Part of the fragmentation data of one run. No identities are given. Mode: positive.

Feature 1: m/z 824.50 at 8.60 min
{"MZ": [730.7750,794.4991,798.8278,801.3813,803.8239,804.1595,804.4838,808.4904,808.8322,817.4888], "relInt": [0.78,0.41,0.40,0.66,0.81,1.00,0.78,0.49,0.39,0.38]}

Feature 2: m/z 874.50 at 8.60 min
{"MZ": [264.9347,657.3701,673.3408,851.3265,864.0328,864.4178,865.4122,866.4187,869.5220,872.5355], "relInt": [0.15,0.14,0.10,0.11,0.14,1.00,0.45,0.12,0.12,0.19]}

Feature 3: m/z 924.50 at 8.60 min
{"MZ": [264.9331,902.3683,903.3692,904.3654,907.4476,914.8938,915.2295,915.5623,920.4591,921.4452], "relInt": [0.34,0.95,0.69,0.29,0.40,0.36,0.33,0.36,0.44,1.00]}

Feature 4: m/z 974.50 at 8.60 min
{"MZ": [264.9316,951.4705,952.2447,952.4730,959.3662,959.5223,960.5778,961.5640,962.4667,966.3315], "relInt": [0.37,1.00,0.34,0.46,0.28,0.27,0.25,0.26,0.27,0.46]}

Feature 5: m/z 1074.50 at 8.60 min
{"MZ": [264.9336,1050.4655,1051.4749,1052.4760,1053.4835,1054.6328,1058.4072,1059.3916,1060.3804,1072.4677], "relInt": [0.05,0.53,1.00,0.38,0.11,0.07,0.24,0.30,0.18,0.28]}

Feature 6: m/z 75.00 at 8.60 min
{"MZ": [53.0021,53.0402,58.0660,59.0509,60.0465,60.0813,61.0373,69.0427,70.0635,72.0786], "relInt": [0.14,0.04,0.05,1.00,0.09,0.04,0.21,0.11,0.06,0.06]}

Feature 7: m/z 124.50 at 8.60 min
{"MZ": [58.0655,59.0507,59.0727,65.0387,70.0656,73.0638,77.0388,84.0434,84.0828,118.0867], "relInt": [0.76,0.15,0.30,0.17,0.09,0.13,0.09,0.13,0.12,1.00]}

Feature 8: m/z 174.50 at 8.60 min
{"MZ": [77.0379,79.0537,106.0651,120.0797,134.0609,149.0256,157.0894,161.1039,162.0548,163.0555], "relInt": [0.23,0.27,0.30,0.21,1.00,0.26,0.22,0.18,0.98,0.18]}

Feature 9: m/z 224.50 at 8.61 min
{"MZ": [120.0786,131.0464,149.0228,166.0823,167.0685,205.1567,206.0474,209.1021,211.1376,220.1804], "relInt": [1.00,0.26,0.69,0.27,0.38,0.74,0.29,0.24,0.24,0.22]}

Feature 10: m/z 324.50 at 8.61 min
{"MZ": [89.0600,120.0813,133.0860,177.1124,221.1407,231.0572,313.1580,314.1331,318.1974,318.6992], "relInt": [1.00,0.81,0.90,0.45,0.18,0.18,0.30,0.47,0.89,0.26]}

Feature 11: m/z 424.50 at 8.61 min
{"MZ": [206.0482,211.0040,221.0025,223.0739,226.9771,228.0300,232.9858,239.0142,384.0810,396.0450], "relInt": [1.00,0.48,0.40,0.76,0.46,0.33,0.43,0.42,0.57,0.48]}

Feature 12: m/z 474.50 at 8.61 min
{"MZ": [133.0834,248.9567,264.9313,266.9302,341.0179,429.0845,445.1156,457.2609,459.2788,466.0226], "relInt": [0.30,0.83,1.00,0.22,0.40,0.22,0.40,0.39,0.22,0.30]}

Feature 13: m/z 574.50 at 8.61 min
{"MZ": [324.0584,396.0457,397.0485,547.3320,555.0546,564.3593,565.2266,565.3625,569.2991,572.3605], "relInt": [0.31,0.86,0.30,0.43,0.87,1.00,0.42,0.32,0.38,0.44]}

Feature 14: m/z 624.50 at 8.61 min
{"MZ": [133.0835,177.1099,591.3541,592.3569,608.3801,609.3847,610.3779,613.3360,614.3415,622.3585], "relInt": [0.20,0.13,0.48,0.18,1.00,0.42,0.10,0.38,0.14,0.15]}

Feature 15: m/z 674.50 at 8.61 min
{"MZ": [133.0842,635.3817,636.3876,652.4067,653.4124,654.4148,655.2796,657.3621,658.3702,669.3088], "relInt": [0.19,0.55,0.22,1.00,0.56,0.24,0.20,0.51,0.17,0.21]}

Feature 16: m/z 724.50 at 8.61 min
{"MZ": [264.9312,289.1473,418.1889,489.2245,712.1722,713.3323,714.3369,715.3333,716.3266,719.4168], "relInt": [0.06,0.05,0.04,0.08,0.04,1.00,0.33,0.19,0.07,0.05]}

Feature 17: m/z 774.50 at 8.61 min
{"MZ": [655.2809,655.7834,752.4572,757.3570,760.7797,761.4636,761.8029,766.8060,767.1412,767.4735], "relInt": [0.75,0.50,0.49,1.00,0.52,0.72,0.65,0.49,0.57,0.50]}

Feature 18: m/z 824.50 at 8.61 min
{"MZ": [264.9322,801.3840,803.5005,803.8277,804.1591,804.4963,808.4942,808.8355,809.4984,812.4866], "relInt": [0.33,0.94,0.37,0.74,1.00,0.77,0.69,0.42,0.34,0.34]}

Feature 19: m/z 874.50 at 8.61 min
{"MZ": [264.9349,840.8485,863.5290,864.0276,864.4122,865.4149,866.4342,871.0306,872.0232,872.5342], "relInt": [0.20,0.16,0.15,0.15,1.00,0.43,0.15,0.14,0.15,0.28]}

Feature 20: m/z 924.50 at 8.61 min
{"MZ": [264.9305,902.3592,903.3648,905.5543,914.8969,915.5638,919.5596,920.4535,921.4387,922.4224], "relInt": [0.43,1.00,0.59,0.27,0.34,0.30,0.38,0.47,0.72,0.46]}

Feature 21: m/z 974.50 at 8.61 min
{"MZ": [264.9307,951.4708,952.2521,952.4648,952.5825,957.5668,959.3987,960.5743,964.8995,966.3448], "relInt": [0.42,1.00,0.32,0.65,0.29,0.24,0.33,0.23,0.22,0.29]}

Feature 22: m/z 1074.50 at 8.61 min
{"MZ": [264.9359,684.9222,1050.4740,1051.4819,1052.4828,1053.4724,1058.3994,1059.4026,1060.4015,1072.4534], "relInt": [0.05,0.05,0.57,1.00,0.42,0.12,0.28,0.30,0.21,0.38]}

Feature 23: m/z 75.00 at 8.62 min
{"MZ": [53.0028,53.0394,58.0640,59.0490,60.0446,60.0791,61.0378,69.0440,72.0796,73.0617], "relInt": [0.14,0.06,0.13,1.00,0.07,0.10,0.23,0.22,0.09,0.04]}

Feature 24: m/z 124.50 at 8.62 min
{"MZ": [56.0497,58.0653,59.0491,59.0730,65.0394,70.0647,73.0639,77.0399,91.0542,118.0861], "relInt": [0.12,0.91,0.28,0.19,0.17,0.20,0.19,0.15,0.14,1.00]}

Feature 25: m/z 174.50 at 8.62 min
{"MZ": [79.0546,106.0651,120.0800,134.0596,135.0995,149.0221,162.0554,162.1115,163.0442,170.0995], "relInt": [0.20,0.25,0.19,0.67,0.16,0.33,1.00,0.22,0.30,0.20]}

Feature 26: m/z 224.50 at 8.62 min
{"MZ": [120.0791,129.0661,149.0222,165.0562,166.0819,167.0710,179.0788,205.1570,206.0451,220.1782], "relInt": [1.00,0.31,0.87,0.27,0.29,0.26,0.28,0.77,0.23,0.23]}

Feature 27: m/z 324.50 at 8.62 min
{"MZ": [89.0596,120.0809,133.0861,155.0992,177.1116,221.1391,314.1326,315.1353,318.1994,318.7000], "relInt": [0.67,0.69,1.00,0.22,0.56,0.35,0.60,0.28,0.99,0.38]}

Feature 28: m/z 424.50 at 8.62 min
{"MZ": [206.0475,211.0032,221.0022,223.0742,226.9764,228.0282,232.9845,239.0105,384.0758,396.0389], "relInt": [1.00,0.49,0.35,0.71,0.46,0.33,0.39,0.35,0.45,0.43]}

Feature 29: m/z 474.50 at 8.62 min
{"MZ": [133.0838,248.9577,264.9310,266.9295,341.0145,422.0334,429.0847,445.1150,457.2638,466.0257], "relInt": [0.25,0.71,1.00,0.25,0.22,0.17,0.26,0.31,0.23,0.24]}

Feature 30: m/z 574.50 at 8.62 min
{"MZ": [167.0270,324.0598,396.0461,547.3320,555.0588,564.3615,565.2319,565.3616,569.3010,572.3600], "relInt": [0.22,0.37,0.78,0.41,0.57,1.00,0.22,0.33,0.31,0.42]}

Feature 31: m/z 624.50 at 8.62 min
{"MZ": [133.0843,177.1116,591.3564,592.3607,608.3829,609.3884,610.3864,613.3417,614.3387,622.3655], "relInt": [0.19,0.11,0.49,0.18,1.00,0.41,0.12,0.31,0.12,0.16]}

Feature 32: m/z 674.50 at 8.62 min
{"MZ": [133.0841,635.3812,636.3829,652.4083,653.4161,654.4142,655.2804,657.3657,658.3668,669.3090], "relInt": [0.20,0.53,0.19,1.00,0.52,0.19,0.18,0.51,0.18,0.18]}

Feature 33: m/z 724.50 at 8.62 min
{"MZ": [264.9324,289.1480,418.1911,489.2304,602.3128,713.3362,714.3397,715.3334,716.3262,722.4181], "relInt": [0.08,0.06,0.07,0.11,0.05,1.00,0.33,0.24,0.05,0.04]}

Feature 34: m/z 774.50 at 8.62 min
{"MZ": [655.2794,752.4597,757.3662,758.3714,760.7747,761.4696,761.8113,766.8044,767.1458,767.4741], "relInt": [0.35,0.29,1.00,0.52,0.31,0.35,0.38,0.33,0.30,0.47]}

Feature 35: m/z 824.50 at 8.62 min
{"MZ": [264.9346,801.3813,803.4935,803.8268,804.1599,804.4989,804.8386,808.4955,808.8364,821.3416], "relInt": [0.51,0.92,0.45,1.00,0.85,0.78,0.46,0.47,0.63,0.52]}

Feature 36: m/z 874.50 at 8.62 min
{"MZ": [264.9314,673.3458,850.5251,855.5114,864.4109,865.4162,866.4070,869.5165,872.5280,872.8856], "relInt": [0.14,0.11,0.12,0.13,1.00,0.42,0.13,0.12,0.17,0.10]}

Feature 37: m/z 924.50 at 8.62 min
{"MZ": [264.9313,902.3656,903.3663,904.4582,905.5037,907.4471,915.2223,920.4594,921.4353,922.4372], "relInt": [0.35,1.00,0.48,0.42,0.38,0.40,0.29,0.29,0.65,0.30]}

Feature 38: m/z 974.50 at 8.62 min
{"MZ": [264.9307,951.4764,952.2496,952.4833,953.5128,957.5494,959.3939,963.4657,966.3389,968.8788], "relInt": [0.37,1.00,0.40,0.55,0.34,0.21,0.35,0.23,0.38,0.21]}

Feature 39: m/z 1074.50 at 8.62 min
{"MZ": [264.9359,1050.4817,1051.4799,1052.4838,1053.4844,1054.6328,1058.3978,1059.4033,1060.3929,1072.4618], "relInt": [0.06,0.55,1.00,0.37,0.08,0.08,0.21,0.28,0.10,0.32]}

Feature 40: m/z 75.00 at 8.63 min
{"MZ": [53.0030,53.0385,55.0546,59.0496,60.0458,60.0820,61.0268,61.0398,69.0438,73.0522], "relInt": [0.16,0.06,0.05,1.00,0.09,0.09,0.04,0.10,0.24,0.04]}

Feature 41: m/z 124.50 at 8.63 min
{"MZ": [58.0643,59.0492,59.0727,65.0376,70.0656,72.0800,73.0632,91.0530,118.0865,119.0889], "relInt": [0.57,0.17,0.18,0.13,0.10,0.11,0.11,0.11,1.00,0.11]}

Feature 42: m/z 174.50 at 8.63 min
{"MZ": [65.0383,77.0379,79.0538,93.0677,106.0661,134.0605,135.0454,149.0238,162.0552,162.1157], "relInt": [0.24,0.44,0.47,0.23,0.31,1.00,0.24,0.26,0.84,0.24]}

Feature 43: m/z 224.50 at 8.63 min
{"MZ": [93.0692,120.0817,131.0469,149.0240,159.0663,166.0874,205.1587,206.0539,206.1633,220.1825], "relInt": [0.24,1.00,0.25,0.79,0.27,0.26,0.77,0.31,0.32,0.25]}

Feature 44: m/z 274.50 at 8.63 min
{"MZ": [121.0294,149.0221,150.0249,184.0751,185.0783,201.0465,205.0853,232.9837,253.1480,264.9287], "relInt": [0.04,1.00,0.14,0.22,0.04,0.03,0.05,0.05,0.05,0.04]}

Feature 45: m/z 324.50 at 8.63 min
{"MZ": [89.0599,120.0811,133.0862,177.1123,264.9391,313.1577,314.1286,315.1357,318.1985,318.6992], "relInt": [0.77,0.70,1.00,0.54,0.22,0.36,0.66,0.26,0.90,0.21]}

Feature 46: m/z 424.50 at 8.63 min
{"MZ": [206.0480,211.0017,221.0001,223.0742,226.9758,228.0304,232.9845,239.0107,384.0770,396.0407], "relInt": [0.98,0.65,0.53,0.96,0.62,0.42,0.62,0.60,1.00,0.77]}

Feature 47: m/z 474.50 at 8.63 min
{"MZ": [89.0581,133.0858,248.9584,264.9315,266.9295,341.0171,445.1208,457.2620,459.2743,466.0229], "relInt": [0.17,0.25,0.69,1.00,0.21,0.25,0.32,0.25,0.16,0.24]}

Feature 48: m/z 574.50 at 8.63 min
{"MZ": [264.9321,324.0591,396.0443,547.3338,555.0563,564.3590,565.3658,569.3149,572.3624,572.8694], "relInt": [0.29,0.43,0.93,0.29,0.74,1.00,0.26,0.28,0.62,0.28]}

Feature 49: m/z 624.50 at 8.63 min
{"MZ": [133.0843,223.0732,591.3561,592.3617,608.3830,609.3879,610.1769,610.3876,613.3373,622.3626], "relInt": [0.18,0.11,0.49,0.19,1.00,0.46,0.13,0.11,0.38,0.14]}

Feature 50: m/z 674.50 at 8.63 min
{"MZ": [133.0854,635.3866,636.3899,652.4089,653.4131,654.4122,655.2785,655.7794,657.3651,669.3125], "relInt": [0.16,0.47,0.17,1.00,0.53,0.16,0.23,0.17,0.49,0.22]}

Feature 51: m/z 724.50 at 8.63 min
{"MZ": [264.9305,289.1489,489.2282,602.3116,713.3347,714.3398,715.3297,716.3346,719.4019,720.4066], "relInt": [0.10,0.08,0.14,0.07,1.00,0.38,0.20,0.08,0.16,0.07]}

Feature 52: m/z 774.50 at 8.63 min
{"MZ": [655.2834,655.7778,757.3611,758.3612,759.3640,761.4655,761.8078,766.8000,767.1344,767.4733], "relInt": [0.17,0.11,1.00,0.39,0.19,0.19,0.11,0.13,0.16,0.16]}

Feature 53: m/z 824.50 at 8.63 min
{"MZ": [798.8311,801.3804,803.4915,803.8239,804.1646,804.4912,808.4956,808.8237,811.4836,816.4861], "relInt": [0.41,0.77,0.43,0.59,1.00,0.73,0.78,0.50,0.42,0.49]}

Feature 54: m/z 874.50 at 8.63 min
{"MZ": [264.9331,673.3475,850.5209,864.0365,864.4095,864.5170,865.4125,866.4124,869.5116,872.5280], "relInt": [0.21,0.14,0.16,0.16,1.00,0.18,0.62,0.17,0.15,0.30]}

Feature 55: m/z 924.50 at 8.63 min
{"MZ": [264.9339,902.3656,903.3707,904.4673,905.4855,907.4539,915.2279,915.5610,920.4809,921.4455], "relInt": [0.39,1.00,0.52,0.91,0.68,0.42,0.50,0.40,0.31,0.58]}

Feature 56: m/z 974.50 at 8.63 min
{"MZ": [264.9320,951.4734,951.9233,952.2459,952.4826,952.5663,957.5607,959.3738,966.3391,967.3441], "relInt": [0.24,1.00,0.19,0.25,0.25,0.52,0.21,0.21,0.22,0.21]}

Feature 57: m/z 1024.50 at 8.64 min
{"MZ": [264.9378,990.6135,1001.9385,1007.5968,1009.6218,1010.9236,1015.3950,1016.4037,1018.6296,1021.4196], "relInt": [0.41,0.17,0.21,0.21,0.21,0.20,1.00,0.64,0.19,0.40]}

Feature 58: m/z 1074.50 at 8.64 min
{"MZ": [264.9301,1050.4728,1051.4711,1052.4784,1053.4930,1054.6315,1058.4028,1059.3927,1060.3835,1072.4465], "relInt": [0.06,0.56,1.00,0.39,0.09,0.06,0.20,0.29,0.18,0.33]}

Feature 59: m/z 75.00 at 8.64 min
{"MZ": [53.0024,53.0377,55.0540,59.0500,60.0449,60.0816,61.0380,69.0463,70.0653,72.0819], "relInt": [0.12,0.08,0.05,1.00,0.09,0.06,0.28,0.17,0.12,0.09]}

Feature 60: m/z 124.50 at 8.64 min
{"MZ": [58.0648,59.0481,59.0715,70.0656,73.0635,84.0429,114.0654,118.0850,119.0867,121.0229], "relInt": [0.41,0.18,0.13,0.11,0.13,0.13,0.10,1.00,0.08,0.11]}

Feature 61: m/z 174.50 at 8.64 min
{"MZ": [77.0377,79.0539,91.0522,106.0619,134.0599,135.0455,149.0247,151.0392,162.0539,162.1114], "relInt": [0.33,0.47,0.27,0.37,1.00,0.48,0.34,0.26,0.93,0.45]}

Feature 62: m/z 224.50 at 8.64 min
{"MZ": [120.0816,131.0476,145.0995,149.0249,159.0653,166.0878,205.1598,206.0489,211.0018,220.1850], "relInt": [0.98,0.48,0.23,1.00,0.37,0.30,0.61,0.33,0.25,0.32]}

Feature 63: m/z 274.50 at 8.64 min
{"MZ": [121.0289,149.0238,150.0267,184.0766,205.0840,264.9341], "relInt": [0.03,1.00,0.10,0.13,0.08,0.04]}

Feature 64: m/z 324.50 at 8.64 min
{"MZ": [89.0601,120.0807,133.0870,177.1127,221.1392,264.9345,313.1602,314.1316,318.1979,318.7008], "relInt": [0.75,0.74,1.00,0.64,0.25,0.23,0.29,0.64,0.97,0.28]}

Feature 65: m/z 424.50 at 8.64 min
{"MZ": [206.0479,211.0038,221.0015,223.0747,226.9766,232.9845,239.0124,244.0047,384.0777,396.0439], "relInt": [1.00,0.55,0.65,0.83,0.53,0.67,0.53,0.43,0.77,0.54]}

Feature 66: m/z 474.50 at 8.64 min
{"MZ": [133.0858,248.9612,264.9352,266.9340,341.0189,422.0338,429.0836,445.1241,457.2682,466.0243], "relInt": [0.26,0.66,1.00,0.27,0.24,0.18,0.25,0.21,0.25,0.22]}

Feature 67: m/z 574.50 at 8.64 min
{"MZ": [177.0917,324.0542,396.0398,547.3282,555.0448,556.0488,564.3553,565.3443,572.3581,572.8629], "relInt": [0.36,0.55,1.00,0.29,0.92,0.25,0.79,0.32,0.71,0.33]}

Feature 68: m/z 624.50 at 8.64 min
{"MZ": [133.0863,591.3578,592.3654,604.3550,608.3849,609.3892,610.1812,613.3417,614.3432,622.3624], "relInt": [0.19,0.43,0.15,0.13,1.00,0.37,0.12,0.37,0.14,0.19]}

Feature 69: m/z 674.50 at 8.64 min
{"MZ": [133.0855,635.3839,636.3878,652.4115,653.4152,654.4169,655.2815,657.3667,658.3738,669.3096], "relInt": [0.16,0.44,0.17,1.00,0.46,0.17,0.21,0.46,0.15,0.20]}

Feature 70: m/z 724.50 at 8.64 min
{"MZ": [264.9334,289.1519,489.2326,710.4430,713.3373,714.3439,715.3367,716.3409,719.4085,720.4167], "relInt": [0.07,0.07,0.10,0.06,1.00,0.33,0.24,0.06,0.33,0.15]}

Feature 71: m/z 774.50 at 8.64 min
{"MZ": [655.2818,674.2478,757.3628,758.3661,759.3660,760.3572,761.8040,762.1465,767.1373,767.4744], "relInt": [0.05,0.05,1.00,0.37,0.21,0.06,0.07,0.05,0.06,0.07]}

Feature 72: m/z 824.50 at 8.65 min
{"MZ": [794.4987,801.3896,803.4993,803.8285,804.1628,804.4947,808.5028,808.8297,816.4910,824.4966], "relInt": [0.49,0.67,0.58,0.92,1.00,0.85,0.53,0.69,0.49,0.49]}

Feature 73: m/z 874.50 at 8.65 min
{"MZ": [264.9330,850.5212,862.5037,864.0314,864.4065,865.4062,866.4034,872.0307,872.5357,872.8677], "relInt": [0.23,0.15,0.15,0.15,1.00,0.49,0.17,0.13,0.23,0.18]}

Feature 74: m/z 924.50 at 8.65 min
{"MZ": [264.9345,902.3704,903.3727,904.3730,904.4694,905.4641,910.9033,915.2318,915.5543,921.4440], "relInt": [0.45,1.00,0.48,0.41,0.87,0.46,0.34,0.51,0.41,0.73]}

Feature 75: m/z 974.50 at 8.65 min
{"MZ": [264.9350,951.4703,951.9246,952.2489,952.4744,952.5813,952.9266,953.4827,954.5721,957.5806], "relInt": [0.37,1.00,0.24,0.37,0.49,0.34,0.35,0.29,0.22,0.25]}

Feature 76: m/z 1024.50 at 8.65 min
{"MZ": [264.9350,983.6063,1004.2319,1009.1258,1015.3995,1016.3981,1017.4164,1019.6243,1020.6083,1021.4201], "relInt": [0.20,0.11,0.13,0.11,1.00,0.37,0.18,0.15,0.16,0.12]}

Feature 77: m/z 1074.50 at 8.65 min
{"MZ": [264.9308,904.4685,1050.4689,1051.4828,1052.4758,1053.4894,1058.4098,1059.3990,1060.3998,1072.4489], "relInt": [0.10,0.07,0.54,1.00,0.38,0.09,0.17,0.36,0.07,0.29]}

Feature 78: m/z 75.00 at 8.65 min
{"MZ": [53.0030,53.0370,55.0536,59.0490,60.0451,60.0811,61.0366,69.0437,72.0801,73.0643], "relInt": [0.17,0.07,0.05,1.00,0.15,0.08,0.29,0.30,0.17,0.06]}

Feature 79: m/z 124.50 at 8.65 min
{"MZ": [53.0387,58.0657,59.0506,59.0737,65.0380,70.0659,72.0808,73.0653,118.0870,119.0889], "relInt": [0.12,0.62,0.19,0.18,0.19,0.14,0.15,0.15,1.00,0.10]}

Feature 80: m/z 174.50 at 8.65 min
{"MZ": [79.0542,91.0544,105.0711,106.0669,120.0819,134.0606,135.0479,149.0254,162.0547,162.1144], "relInt": [0.31,0.28,0.29,0.23,0.30,0.96,0.34,0.45,1.00,0.29]}

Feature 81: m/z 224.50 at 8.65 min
{"MZ": [91.0536,120.0832,121.0818,149.0239,165.0542,166.0885,167.0730,205.1630,206.0530,220.1830], "relInt": [0.30,1.00,0.39,0.99,0.31,0.28,0.36,0.65,0.31,0.33]}

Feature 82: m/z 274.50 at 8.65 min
{"MZ": [121.0275,149.0240,150.0271,184.0767,205.0875,232.9838], "relInt": [0.04,1.00,0.10,0.12,0.07,0.03]}

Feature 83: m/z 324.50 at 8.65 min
{"MZ": [89.0581,120.0795,133.0836,177.1111,264.9354,313.1526,314.1299,315.1306,318.1950,318.6986], "relInt": [0.64,0.69,1.00,0.54,0.22,0.27,0.53,0.27,0.74,0.27]}

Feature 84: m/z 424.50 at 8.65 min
{"MZ": [206.0486,211.0041,221.0023,223.0760,226.9780,228.0322,232.9859,239.0120,384.0804,396.0458], "relInt": [1.00,0.52,0.33,0.80,0.43,0.31,0.47,0.37,0.68,0.43]}

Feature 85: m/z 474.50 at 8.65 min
{"MZ": [133.0862,248.9607,264.9342,266.9316,341.0221,422.0376,429.0904,445.1212,457.2671,466.0243], "relInt": [0.25,0.69,1.00,0.22,0.19,0.17,0.18,0.27,0.30,0.26]}

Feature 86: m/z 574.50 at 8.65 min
{"MZ": [133.0838,167.0270,277.0372,324.0585,396.0468,547.3380,555.0497,564.3584,569.3162,572.3650], "relInt": [0.26,0.25,0.24,0.40,0.78,0.40,0.64,1.00,0.26,0.38]}

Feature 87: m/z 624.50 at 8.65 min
{"MZ": [133.0837,591.3552,592.3570,604.3546,608.3815,609.3868,610.1777,613.3406,614.3389,622.3577], "relInt": [0.16,0.40,0.14,0.11,1.00,0.37,0.15,0.34,0.16,0.13]}

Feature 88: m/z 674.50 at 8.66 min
{"MZ": [133.0851,635.3853,636.3868,652.4115,653.4165,654.4190,655.2842,657.3693,658.3712,669.3131], "relInt": [0.16,0.43,0.15,1.00,0.53,0.17,0.19,0.45,0.17,0.19]}

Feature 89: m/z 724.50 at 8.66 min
{"MZ": [133.0856,264.9319,289.1467,489.2299,713.3364,714.3387,715.3391,719.4059,720.4078,721.4095], "relInt": [0.08,0.10,0.08,0.10,1.00,0.36,0.24,0.57,0.27,0.08]}

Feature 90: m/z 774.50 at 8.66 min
{"MZ": [655.2808,757.3625,758.3669,759.3647,760.3580,761.4681,761.8087,766.4755,767.1420,767.4695], "relInt": [0.04,1.00,0.36,0.20,0.06,0.04,0.05,0.04,0.03,0.05]}

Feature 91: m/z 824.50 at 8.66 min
{"MZ": [264.9314,730.7887,798.4893,801.3812,803.8179,804.1604,804.4918,808.4943,808.8257,809.1667], "relInt": [0.52,0.57,0.55,0.53,0.77,0.97,1.00,0.56,0.61,0.55]}

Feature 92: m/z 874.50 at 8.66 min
{"MZ": [264.9355,841.1862,850.0332,850.5219,863.5225,864.4122,865.4139,866.4151,872.5431,872.8819], "relInt": [0.24,0.17,0.18,0.18,0.18,1.00,0.48,0.15,0.18,0.18]}

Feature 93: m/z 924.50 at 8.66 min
{"MZ": [264.9323,902.3636,904.4697,905.4695,907.4514,910.8948,915.2280,915.5618,920.4616,921.4423], "relInt": [0.33,0.80,1.00,0.57,0.31,0.35,0.40,0.38,0.42,0.57]}

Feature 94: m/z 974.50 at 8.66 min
{"MZ": [264.9337,951.2535,951.4725,951.9180,952.2475,952.4803,952.5882,952.9316,954.3455,957.5634], "relInt": [0.31,0.26,1.00,0.29,0.35,0.50,0.40,0.31,0.26,0.29]}

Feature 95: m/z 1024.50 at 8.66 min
{"MZ": [264.9303,822.3049,1013.8943,1015.3961,1016.3965,1017.3897,1018.5977,1021.3973,1021.4533,1022.4368], "relInt": [0.26,0.10,0.11,1.00,0.55,0.19,0.11,0.12,0.10,0.10]}

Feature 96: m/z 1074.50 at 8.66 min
{"MZ": [264.9314,1050.4629,1051.4786,1052.4764,1053.3737,1054.5996,1058.4014,1059.4000,1060.4012,1072.4542], "relInt": [0.07,0.62,1.00,0.35,0.10,0.10,0.17,0.24,0.14,0.23]}

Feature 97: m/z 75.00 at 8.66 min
{"MZ": [51.0219,53.0013,53.0364,55.0522,59.0495,60.0529,61.0384,68.0485,69.0434], "relInt": [0.05,0.10,0.07,0.06,1.00,0.13,0.23,0.07,0.23]}

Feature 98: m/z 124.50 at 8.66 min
{"MZ": [58.0661,59.0500,59.0731,65.0380,70.0652,73.0656,114.0704,118.0873,119.0905,121.0304], "relInt": [0.54,0.19,0.17,0.08,0.12,0.09,0.07,1.00,0.12,0.08]}

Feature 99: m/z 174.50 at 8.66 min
{"MZ": [79.0540,106.0658,120.0816,133.0662,134.0621,135.0446,149.0244,162.0574,162.1131,172.1185], "relInt": [0.23,0.32,0.22,0.18,0.82,0.25,0.38,1.00,0.36,0.15]}

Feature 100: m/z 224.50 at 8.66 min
{"MZ": [120.0808,131.0483,149.0251,159.0663,165.0579,166.0884,167.0716,205.1586,206.0496,220.1854], "relInt": [1.00,0.41,0.72,0.33,0.31,0.30,0.36,0.89,0.41,0.38]}

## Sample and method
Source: Homo sapiens
Mass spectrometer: TripleTOF 5600+
Material: serum
Clinical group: NASH with hepatocellular carcinoma
Method: SWATH positive mode
Dataset: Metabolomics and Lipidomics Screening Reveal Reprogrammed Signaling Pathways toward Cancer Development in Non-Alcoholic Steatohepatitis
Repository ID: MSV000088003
